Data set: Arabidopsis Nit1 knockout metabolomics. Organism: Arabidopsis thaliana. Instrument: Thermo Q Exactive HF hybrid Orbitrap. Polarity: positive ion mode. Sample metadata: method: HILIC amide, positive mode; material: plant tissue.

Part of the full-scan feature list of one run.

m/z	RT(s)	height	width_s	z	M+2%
205.1185	483	1.7e6	2	1	-
266.1601	483	1.7e6	6	1	-
330.1763	483	1.5e6	3	1	-
183.0743	483	1.4e6	3	1	-
144.0657	483	1.1e6	3	-	-
285.1184	483	1.1e6	2	1	-
123.0653	483	1.0e6	2	-	-
199.0481	483	7.1e5	4	-	-
265.1221	483	7.1e5	2	1	-
122.0813	483	5.9e5	3	-	-
408.0999	483	2.3e6	3	1	9
163.1330	484	2.2e6	13	-	-
212.0227	484	7.0e5	2	-	-
146.0812	484	1.8e6	2	1	-
258.1186	484	1.8e6	3	1	-
129.0659	484	1.2e6	2	-	-
351.1265	484	7.5e5	2	1	-
223.0815	484	7.3e5	3	-	-
130.0500	485	1.9e6	9	1	-
395.1930	485	1.6e6	2	1	-
192.0691	485	1.0e6	2	1	-
160.0792	485	8.4e5	16	-	-
335.0953	485	7.7e5	9	-	-
74.0965	485	3.2e6	4	-	-
191.1028	485	2.8e6	3	1	-
102.0551	485	7.4e5	9	-	-
191.1215	485	5.7e5	8	-	-
118.0653	486	2.0e6	17	-	-
132.0479	486	1.1e6	24	-	-
233.0923	486	4.4e6	5	1	4
159.0765	486	1.1e6	2	-	-
879.8804	486	9.0e5	3	-	-
879.6790	486	8.8e5	3	1	-
83.0605	486	8.0e5	3	-	-
880.0809	486	8.0e5	3	-	-
429.1330	486	7.0e5	3	-	-
189.1235	487	3.2e6	2	1	-
118.0864	487	3.0e6	9	-	-
197.0899	487	2.4e6	2	-	-
134.0973	487	2.0e6	3	1	-
287.0699	487	1.8e6	2	-	-
213.0639	487	1.6e6	3	1	5
404.1766	487	1.5e6	2	1	-
112.0871	487	6.9e5	3	-	-
200.1760	487	5.6e5	3	-	-
217.1186	487	1.7e6	3	1	-
234.0669	487	1.0e6	7	1	-
142.0476	488	1.0e6	3	-	-
84.0445	488	1.7e6	5	-	-
330.1396	488	1.2e6	3	1	-
329.1348	488	1.1e6	2	-	-
164.0919	488	9.0e5	3	-	-
280.0852	488	7.3e5	3	-	-
258.1105	488	5.7e5	6	-	-
248.0322	489	4.2e6	2	-	-
147.0765	489	3.2e6	7	1	2
187.1079	489	2.2e6	2	1	-
219.0978	489	1.9e6	5	-	-
232.0583	489	1.5e6	2	-	-
210.0963	489	1.4e6	2	-	-
221.0959	489	1.3e6	3	-	-
230.0823	489	1.2e6	2	-	-
243.0744	489	1.2e6	3	-	-
162.0949	489	1.1e6	2	-	-
246.0563	489	1.0e6	4	-	-
177.0871	489	9.2e5	2	-	-
162.0762	489	8.0e5	7	-	-
227.1006	489	7.6e5	3	-	-
268.0818	489	7.1e5	13	-	-
164.0707	489	6.3e5	3	-	-
307.1868	489	5.6e5	3	-	-
564.1983	489	5.5e5	4	1	-
74.0965	489	2.7e6	4	-	-
173.0924	490	3.2e6	3	1	-
203.1141	490	1.3e6	3	1	-
293.0847	490	1.0e6	3	1	-
229.0323	490	8.5e5	2	-	-
245.0061	490	7.3e5	2	-	-
286.0925	491	2.5e6	6	1	-
244.0948	491	2.4e6	2	1	-
233.1132	491	1.8e6	5	-	-
184.0728	491	1.6e6	5	1	-
102.1279	491	9.7e5	7	-	-
193.0821	491	6.1e5	7	-	-
156.0769	491	5.9e5	7	-	-
351.0692	491	6.6e5	9	-	-
305.0273	491	5.7e5	3	-	-
175.1191	491	3.7e6	11	1	-
365.1060	491	1.2e6	4	1	-
144.9823	491	6.7e5	47	-	-
118.0864	492	3.3e6	16	-	-
131.1293	492	2.6e6	4	1	-
116.0708	492	1.5e6	13	1	-
84.0445	492	9.3e5	2	-	-
247.1291	492	8.2e5	2	-	-
124.0393	492	7.3e5	3	-	-
381.0798	492	7.2e5	4	1	-
165.0872	492	7.7e5	4	-	-
233.1862	492	5.3e5	5	1	-
74.0965	493	3.0e6	3	-	-
502.2625	493	5.6e5	2	1	-
278.0639	494	2.0e6	3	1	-
294.0378	494	1.1e6	3	1	-
214.1020	494	7.8e5	19	-	-
73.0289	494	6.1e5	4	-	-
77.0390	494	6.0e5	13	-	-
125.0428	495	2.6e6	4	1	-
64.0190	495	2.0e6	3	-	-
74.0965	496	3.0e6	3	-	-
233.0634	496	3.8e6	2	1	-
388.1355	496	2.4e6	2	1	-
331.1504	496	1.9e6	2	1	-
64.0198	496	1.8e6	4	-	-
64.0201	496	1.1e6	5	-	-
345.0796	496	8.2e5	2	-	-
249.0372	496	7.2e5	2	-	-
335.0952	496	5.3e5	2	-	-
124.0871	497	1.2e6	3	-	-
170.1653	497	9.7e5	3	-	-
157.0974	497	6.0e5	2	-	-
206.1025	497	5.8e5	4	-	-
224.1131	497	5.6e5	4	-	-
88.0758	497	3.7e6	3	-	-
707.2224	497	1.0e6	2	-	-
164.0919	497	6.4e5	3	-	-
91.2744	497	5.8e5	6	-	-
312.1305	497	1.1e6	2	1	-
69.0337	497	6.7e5	2	-	-
254.1137	498	1.2e6	2	-	-
251.1063	498	9.6e5	3	-	-
256.1023	498	8.0e5	6	-	-
176.0919	498	7.6e5	3	-	-
238.0924	498	5.3e5	2	-	-
462.1822	498	4.0e6	3	1	-
527.1588	498	3.9e6	3	1	-
347.0952	498	2.7e6	2	1	-
400.1453	498	1.2e6	2	-	-
543.1327	498	8.0e5	3	-	-
277.0921	498	7.7e5	3	-	-
204.0868	498	6.9e5	3	-	-
143.0815	498	6.3e5	3	-	-
432.1717	498	6.2e5	4	-	-
689.2118	498	5.2e5	3	-	-
186.0763	498	5.1e5	3	-	-
259.0815	499	3.3e6	3	1	-
69.0337	499	2.9e6	2	-	-
307.1027	499	2.4e6	3	1	-
522.2034	499	2.3e6	3	1	-
99.0442	499	2.3e6	3	-	-
90.0356	499	2.0e6	3	-	-
109.0286	499	1.8e6	3	-	-
509.1484	499	1.5e6	3	1	-
90.0374	499	1.2e6	3	-	-
168.0657	499	1.1e6	3	-	-
271.0815	499	1.1e6	3	-	-
363.0689	499	1.0e6	2	-	-
115.0391	499	9.9e5	3	-	-
300.1292	499	1.8e6	3	1	-
340.1242	499	5.8e5	4	-	-
504.1927	500	2.7e6	3	1	-
144.0657	500	2.6e6	3	-	-
69.0337	500	2.3e6	2	-	-
184.0736	500	1.8e6	4	-	-
263.0877	500	1.4e6	3	-	-
261.1084	500	1.1e6	2	-	-
234.0975	500	1.1e6	2	-	-
246.1451	500	9.5e5	2	-	-
518.1189	500	7.2e5	2	-	-
388.1817	500	4.5e6	5	1	-
292.1329	500	4.5e6	3	1	4
252.1444	500	1.3e6	2	1	-
156.0770	500	6.0e5	7	-	-
88.0758	501	3.5e6	3	-	-
568.1879	501	4.7e6	3	1	7
367.1106	501	1.3e6	6	-	-
707.2227	501	7.3e5	3	1	-
130.0864	501	6.3e5	3	-	-
379.1038	502	1.9e6	2	1	-
216.0667	502	1.3e6	3	-	-
354.0788	502	1.2e6	3	-	-
195.0689	502	9.4e5	3	-	-
128.0707	502	9.3e5	6	-	-
402.1799	502	6.9e5	2	-	-
387.1620	502	6.2e5	2	-	-
395.0778	502	6.0e5	2	-	-
165.0872	502	5.5e5	4	-	-
232.0406	502	8.4e5	3	-	-
230.0790	502	7.6e5	3	-	-
233.0635	502	7.4e5	6	-	-
245.1135	502	2.2e6	3	1	-
540.1930	502	1.9e6	3	1	-
118.0652	502	1.9e6	5	-	-
153.0759	503	3.6e6	3	1	4
360.1867	503	3.1e6	3	1	-
315.1288	503	1.7e6	3	1	-
117.0548	503	1.2e6	3	-	-
102.1279	503	1.1e6	15	1	-
118.0654	503	1.8e6	4	-	-
131.1292	503	1.7e6	3	-	-
88.0758	504	3.7e6	3	-	-
84.0445	504	1.3e6	14	-	-
173.0923	504	6.8e5	4	-	-
229.0588	504	7.7e5	3	-	-
74.0965	505	2.8e6	24	1	-
131.1292	505	2.2e6	2	1	-
174.0763	505	1.8e6	3	1	-
213.0848	505	1.1e6	3	-	-
249.1084	505	1.1e6	3	1	-
90.0551	505	1.1e6	4	-	-
192.0868	505	8.3e5	2	-	-
74.0601	505	5.2e5	2	-	-
175.1191	506	2.7e6	8	1	-
187.1079	506	2.2e6	3	1	-
227.1004	506	1.3e6	2	1	-
243.0745	506	8.7e5	2	-	-
335.0953	506	6.0e5	3	-	-
188.0355	506	5.5e5	2	-	-
92.0370	506	5.1e5	2	-	-
180.0690	506	4.0e6	2	-	-
128.1183	506	2.2e6	2	-	-
146.1421	506	1.6e6	3	1	-
116.0707	506	1.3e6	4	-	-
72.0809	506	8.4e5	5	-	-
114.1027	506	6.5e5	3	-	-
104.1069	507	2.1e6	2	-	-
102.1278	507	1.0e6	3	-	-
537.0726	507	5.1e5	3	-	-
269.0399	507	2.6e6	5	-	-
285.0142	507	1.1e6	4	-	-
515.0905	507	8.9e5	3	-	-
135.0813	507	3.0e6	2	-	-
402.2481	507	9.9e5	3	-	-
253.1166	508	1.3e6	3	-	-
259.2573	508	1.3e6	3	-	-
256.9710	508	1.1e6	3	-	-
146.5870	508	1.0e6	2	-	-
147.5693	508	8.9e5	3	-	-
184.0735	508	2.9e6	3	-	-
102.0551	508	2.8e6	3	-	-
171.0765	508	2.5e6	3	-	-
156.1496	508	2.5e6	3	-	-
185.0325	508	2.0e6	6	-	-
131.0472	508	1.5e6	3	-	-
98.9843	508	1.5e6	3	-	-
147.5671	508	8.8e5	3	-	-
296.0662	509	4.6e6	4	-	-
293.1458	509	3.8e6	3	-	-
125.0002	509	3.3e6	3	-	-
526.1426	509	1.5e6	3	-	-
151.1016	509	1.3e6	3	-	-
64.7769	509	1.2e6	3	-	-
149.2801	509	1.0e6	3	-	-
129.0660	509	1.0e6	5	-	-
259.2518	509	1.0e6	4	-	-
64.7780	509	8.7e5	3	-	-
394.1309	509	8.5e5	4	-	-
144.9224	509	1.1e6	2	-	-
134.0752	509	5.7e5	4	-	-
316.1871	510	7.0e5	2	-	-
77.0389	510	5.9e5	5	-	-
356.1190	510	9.3e5	2	-	-
177.0397	510	5.8e5	1	-	-
88.0758	511	3.4e6	3	-	-
344.0916	511	3.3e6	4	1	-
361.0745	511	1.7e6	2	-	-
278.1170	511	1.1e6	3	-	-
190.1187	511	1.1e6	2	-	-
377.0485	511	7.7e5	3	-	-
214.1019	511	8.7e5	5	-	-
214.0777	512	7.8e5	6	-	-
214.0993	512	7.2e5	3	-	-
216.0955	512	5.3e5	5	-	-
61.0399	512	1.6e6	6	-	-
134.0561	512	1.6e6	3	-	-
230.1866	512	1.1e6	3	-	-
323.1312	512	9.8e5	3	-	-
147.1106	512	6.4e5	6	-	-
152.0918	512	5.1e5	4	-	-
215.0179	513	4.6e6	5	1	6
375.0987	513	3.4e6	3	-	-
279.1190	513	2.4e6	5	1	-
102.0551	513	1.1e6	4	-	-
337.1106	513	6.5e5	5	-	-
144.9823	513	6.2e5	9	-	-
83.0605	513	5.3e5	3	-	-
88.0758	513	3.2e6	2	-	-
244.1295	513	1.5e6	3	-	-
130.0445	513	7.8e5	4	-	-
221.1134	513	5.4e5	2	-	-
219.0977	514	1.2e6	4	-	-
172.0718	514	6.3e5	2	-	-
346.1252	514	5.6e5	3	-	-
207.0977	514	5.2e5	5	-	-
345.1133	514	5.1e5	4	-	-
88.0394	514	3.5e6	4	-	-
118.0863	514	2.7e6	5	1	-
116.0345	515	9.7e5	2	-	-
305.1346	515	2.5e6	3	-	-
185.0325	515	2.3e6	4	-	-
309.1157	515	8.0e5	3	-	-
222.0974	515	6.5e5	5	-	-
204.0869	515	5.7e5	6	-	-
309.0585	515	1.8e6	2	1	-
150.0761	515	8.8e5	5	-	-
184.0734	516	3.0e6	8	1	-
74.0237	516	2.4e6	4	-	-
156.0768	516	1.3e6	16	-	-
255.0589	516	1.1e6	3	-	-
264.1080	516	6.9e5	2	-	-
271.0327	516	5.4e5	4	-	-
134.0579	516	2.6e6	3	-	-
70.0289	516	1.4e6	4	-	-
98.0237	517	1.0e6	4	-	-
475.1771	517	6.1e5	3	-	-
214.1019	517	5.2e5	4	-	-
365.1056	517	4.2e6	6	1	-
471.2085	517	6.9e5	4	-	-
233.1128	517	6.2e5	4	-	-
322.1068	518	6.7e5	3	-	-
381.0795	518	1.5e6	5	-	-
382.1222	518	8.0e5	3	-	-
92.0370	518	6.4e5	2	-	-
118.0863	519	2.9e6	7	-	-
177.0247	519	1.5e6	3	-	-
147.0835	519	6.2e5	3	-	-
280.1142	519	1.2e6	3	-	-
163.0712	519	5.1e5	2	-	-
218.1137	519	1.2e6	3	-	-
361.1832	519	7.0e5	2	-	-
124.0394	520	3.8e6	3	-	-
133.0684	520	2.7e6	3	-	-
131.0340	520	2.2e6	3	-	-
171.0764	520	1.9e6	3	-	-
148.5564	520	1.5e6	3	-	-
147.5663	520	1.5e6	3	-	-
85.0285	520	1.5e6	3	-	-
87.0633	520	1.2e6	2	-	-
153.0917	520	8.8e5	3	-	-
192.0244	520	8.8e5	3	-	-
150.0730	520	7.9e5	3	-	-
86.0570	520	5.7e5	3	-	-
149.0576	520	3.7e6	3	1	-
186.0165	520	1.0e6	3	-	-
295.1137	520	9.0e5	3	-	-
152.0317	520	8.3e5	2	-	-
105.0739	520	7.1e5	3	-	-
145.8856	520	6.0e5	2	-	-
302.0275	520	5.4e5	2	-	-
150.2854	521	1.1e6	4	-	-
148.5589	521	5.9e5	2	-	-
172.1446	521	1.7e6	3	-	-
279.1012	521	1.2e6	3	-	-
146.0814	521	5.1e5	10	-	-
70.0652	522	2.3e6	3	-	-
195.0978	522	1.8e6	6	-	-
130.0975	522	8.4e5	3	-	-
148.0296	522	5.3e5	2	-	-
116.0707	522	3.3e6	4	-	-
177.1001	522	3.2e6	3	-	-
115.0867	522	1.7e6	3	-	-
114.0551	522	1.5e6	3	-	-
133.0972	522	1.3e6	3	-	-
160.0739	522	8.7e5	3	-	-
158.0927	522	7.5e5	3	-	-
141.0659	522	6.0e5	2	-	-
373.1809	523	3.7e6	3	1	-
216.0951	523	9.0e5	4	-	-
77.0389	523	5.4e5	4	-	-
224.1131	523	8.0e5	3	-	-
203.0529	523	7.1e5	3	-	-
441.1555	524	1.6e6	3	1	-
156.1133	524	7.7e5	18	-	-
288.2034	524	6.9e5	3	-	-
453.1474	524	1.3e6	2	-	-
453.1013	524	1.1e6	2	-	-
391.1591	524	9.1e5	2	-	-
164.0919	524	7.0e5	3	-	-
238.0453	525	3.7e6	4	1	-
171.1493	525	1.5e6	3	1	-
254.0192	525	1.3e6	3	-	-
431.1193	525	1.3e6	2	-	-
280.0851	525	9.2e5	4	-	-
301.1696	525	8.7e5	3	-	-
170.1177	525	5.7e5	6	-	-
74.0601	526	5.5e5	7	-	-
118.0864	526	2.8e6	9	1	-
169.0585	526	9.2e5	5	-	-
333.1771	526	8.6e5	3	-	-
302.0276	526	7.9e5	4	1	-
309.1296	527	4.7e6	3	1	-
221.1134	527	2.0e6	2	-	-
286.0536	527	1.9e6	4	1	-
365.1058	527	4.4e6	2	1	-
170.0926	527	3.4e6	3	1	-
293.0846	527	2.6e6	2	1	-
381.0797	527	2.3e6	2	1	5
331.1115	527	1.5e6	2	-	-
172.0718	527	1.1e6	2	-	-
246.0611	527	9.1e5	6	1	-
347.0856	527	7.4e5	1	-	-
